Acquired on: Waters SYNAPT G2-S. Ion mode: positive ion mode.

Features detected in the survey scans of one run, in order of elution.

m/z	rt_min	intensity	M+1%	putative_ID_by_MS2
171.1495	0.63	1.7e4	-
104.1073	0.71	2.9e4	-
118.0868	0.77	1.1e6	-
365.1051	0.77	3.5e5	-
381.0789	0.77	2.7e5	-
203.0528	0.77	1.2e5	-
162.1127	0.77	7.0e4	8
185.9601	0.77	1.5e4	-
156.0425	0.77	7.6e3	-
116.0709	0.77	7.5e3	-
280.0917	0.77	6.9e3	-
103.0391	0.77	4.7e3	-
186.1059	0.85	4.1e4	11
230.0959	0.85	3.0e4	14
144.1022	0.85	1.7e4	-
127.0327	0.85	8.1e3	-
252.0777	0.85	7.3e3	-
268.0516	0.85	4.5e3	-
137.0464	0.91	7.9e5	-
158.1179	0.91	4.4e4	10
159.0280	0.91	4.4e4	-
613.1574	0.91	2.2e4	24
119.0355	0.91	2.1e4	-
330.0726	0.91	2.1e4	-
229.1549	0.91	8.7e3	-
204.1238	0.91	8.2e3	-
635.1395	0.91	7.8e3	-
385.1282	0.91	7.5e3	-
166.0862	0.91	4.5e3	-
262.1306	0.91	4.0e3	-
352.0554	0.91	3.7e3	-
175.0020	0.91	3.6e3	-
139.0502	0.91	3.1e3	-
200.1220	0.91	2.7e3	-
308.0906	0.99	3.2e4	-
179.0488	0.99	1.5e4	-
162.0221	0.99	3.4e3	-
294.0029	0.99	3.1e3	-
153.0411	1.05	1.2e5	5
136.0145	1.05	2.8e4	7
110.0352	1.05	2.2e4	5
307.0829	1.05	1.2e4	27
130.0502	1.05	9.2e3	6
177.9925	1.05	6.6e3	-
133.9666	1.05	5.8e3	-
130.9668	1.05	5.7e3	-
112.9562	1.05	5.5e3	-
205.9874	1.05	5.5e3	-
233.9825	1.05	5.3e3	18
128.9865	1.05	5.1e3	-
215.9716	1.05	3.9e3	-
110.9758	1.05	3.5e3	-
219.0179	1.05	3.5e3	-
173.0127	1.05	3.4e3	-
161.9612	1.05	3.3e3	-
298.5695	1.05	3.1e3	-
115.9561	1.05	2.6e3	-
248.1494	1.11	4.5e4	14	CAR 4:0;O, C11H21NO5 [M+H]+
136.0762	1.11	2.2e4	11
119.0495	1.11	1.5e4	-
165.0550	1.11	1.2e4	-
147.0444	1.11	9.8e3	-
290.1346	1.11	7.8e3	-
123.0437	1.11	6.7e3	-
182.0816	1.11	5.8e3	-
355.0739	1.11	5.1e3	-
484.1150	1.11	4.3e3	22
161.0925	1.11	4.1e3	-
275.5675	1.11	2.7e3	-
123.0558	1.19	4.7e5	6
267.0588	1.19	3.4e4	-
113.0348	1.19	7.5e3	-
225.9672	1.19	3.8e3	-
106.0291	1.19	3.4e3	-
238.9754	1.19	3.4e3	-
358.0093	1.19	3.2e3	24
388.0201	1.19	3.1e3	-
315.9987	1.19	2.9e3	-
150.9817	1.19	2.7e3	-
176.0663	1.32	3.8e3	-
156.9810	1.32	2.9e3	-
132.1022	1.32	2.6e3	-
175.9768	1.38	2.8e3	-
276.1442	1.46	3.4e3	-
229.1414	1.46	3.2e3	-
137.0465	1.52	8.2e5	5
291.0701	1.52	9.0e4	10
159.0282	1.52	3.2e4	6
269.0882	1.52	3.0e4	-
559.1497	1.52	2.8e4	24	C20H24N8NaO10+
152.0572	1.52	2.5e4	-
119.0356	1.52	2.0e4	6
110.0353	1.52	1.7e4	-
307.0439	1.52	1.0e4	13
262.9865	1.52	9.2e3	-
220.9984	1.52	6.7e3	-
249.9785	1.52	6.7e3	23
218.1393	1.52	6.4e3	-
356.0805	1.52	5.1e3	-
174.9934	1.52	4.7e3	-
191.9734	1.52	4.5e3	-
290.0592	1.52	4.0e3	-
313.0516	1.52	3.9e3	14
135.0308	1.52	3.6e3	-
153.0656	1.52	3.2e3	-
686.0667	1.52	3.0e3	-
321.9994	1.52	2.9e3	-
426.0467	1.52	2.6e3	-
136.0396	1.52	2.5e3	-
140.0686	1.58	6.2e3	8
160.0762	1.66	9.7e3	-
453.1224	1.66	2.6e3	-
136.0621	1.72	2.9e4	7
268.1041	1.72	2.1e4	11	C10H13N5O4 [M+H]+
262.1650	1.72	1.8e4	-	CAR 5:0;O, C12H23NO5 [M+H]+
188.0710	1.80	5.4e4	13
146.0604	1.80	2.6e4	-
144.0811	1.80	9.1e3	-
478.1068	1.80	6.1e3	-
170.0607	1.80	3.5e3	-
153.0412	1.85	1.6e4	-
136.0144	1.85	4.3e3	-
120.0813	1.93	1.1e6	7	C8H10N+
103.0546	1.93	1.1e5	-
290.1602	1.93	8.5e4	-	CAR 6:1;O2, C13H23NO6 [M+H]+
166.0868	1.93	6.4e4	-
118.0655	1.93	2.9e4	-
186.1063	1.93	4.0e3	20
250.0937	1.99	3.2e4	-
136.0621	1.99	2.0e4	-
217.1051	1.99	1.1e4	-
245.0994	1.99	9.2e3	-
155.0034	1.99	5.2e3	-
302.1963	1.99	2.5e3	-
381.0852	2.05	9.8e4	-
359.1036	2.05	8.2e4	-
229.1548	2.05	1.5e4	-
262.1300	2.05	1.2e4	-
116.0711	2.05	9.7e3	14
173.0797	2.05	5.2e3	-
136.9313	2.05	4.9e3	-
202.1076	2.05	3.5e3	-
239.0520	2.05	3.1e3	-
157.0839	2.05	3.0e3	-
188.0710	2.13	2.1e5	11
146.0606	2.13	9.7e4	-
316.2120	2.13	4.0e4	16
144.0813	2.13	3.3e4	13
261.1307	2.13	1.8e4	-
170.0602	2.13	1.4e4	-
159.0924	2.13	7.0e3	-
143.0733	2.13	6.5e3	-
132.0813	2.13	5.7e3	-
205.0971	2.13	3.5e3	-
305.1576	2.19	1.5e5	13
195.0363	2.19	3.9e4	-
291.1633	2.19	1.8e4	-
132.1023	2.19	1.6e4	-
276.1578	2.19	1.6e4	-
300.1984	2.19	8.6e3	-
321.1306	2.19	5.3e3	-
193.1384	2.19	4.8e3	-
263.1396	2.19	4.4e3	18
349.1831	2.27	2.2e5	-
301.1192	2.27	8.3e4	-
327.2009	2.27	1.3e4	-
133.0863	2.27	4.2e3	-
275.1464	2.27	3.4e3	-
187.0962	2.27	2.9e3	-
177.1125	2.27	2.6e3	-
179.0640	2.47	1.2e5	-
415.2531	2.47	1.3e4	-
215.1256	2.47	7.7e3	-
375.1292	2.53	3.6e3	-
481.2607	2.61	1.5e5	-
525.2863	2.75	4.5e4	-
503.3045	2.75	4.0e3	-
569.3118	2.95	2.5e4	-
250.1540	3.08	2.4e4	-
186.1124	3.08	1.5e4	-
225.1094	3.08	9.6e3	-
207.0993	3.08	3.0e3	-
143.0942	3.08	2.5e3	-
216.1234	3.28	2.7e3	-
120.0809	3.28	2.7e3	-
363.2159	3.42	7.7e3	-
149.0710	3.47	1.3e4	-
657.3642	3.47	7.6e3	-
239.0889	3.47	4.6e3	12
273.1668	3.55	3.8e3	-
229.1412	3.61	2.8e3	-
165.0485	3.69	4.6e3	-
205.0798	3.83	3.3e3	-
241.0686	4.22	2.2e4	-
384.2036	4.22	7.7e3	-
185.1152	4.22	5.9e3	-
179.0641	4.35	4.4e3	-
193.1203	4.55	9.6e3	-
190.9334	4.69	8.9e3	-
218.9283	4.77	3.4e3	-
